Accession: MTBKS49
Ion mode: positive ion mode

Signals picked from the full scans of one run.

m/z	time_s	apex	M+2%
598.421	921	4.0e1	-
612.297	921	3.8e1	-
861.511	922	9.5e1	-
820.487	922	9.2e1	-
863.549	922	9.2e1	-
895.575	922	7.8e1	-
632.462	922	6.9e1	-
888.437	922	5.2e1	-
556.366	922	5.1e1	-
806.961	922	4.5e1	-
401.201	922	4.4e1	-
533.356	922	3.8e1	-
840.413	922	3.5e1	-
802.470	922	1.4e2	-
381.157	922	1.3e2	-
710.396	922	1.1e2	-
899.421	922	1.1e2	-
807.457	922	1.1e2	-
901.418	922	1.0e2	-
842.433	922	9.0e1	-
587.393	922	7.7e1	-
767.441	922	7.1e1	-
697.376	922	6.7e1	-
547.361	922	6.7e1	-
728.465	922	6.4e1	-
595.468	922	6.2e1	-
809.423	922	6.1e1	-
699.411	922	5.5e1	-
902.437	922	5.0e1	-
732.458	922	4.7e1	-
897.418	922	4.4e1	-
493.314	922	4.0e1	-
974.578	922	3.8e1	-
381.260	923	1.3e2	-
836.549	923	1.1e2	-
798.496	923	1.1e2	-
814.503	923	9.3e1	-
426.206	923	7.3e1	-
697.384	923	6.8e1	-
880.582	923	5.9e1	-
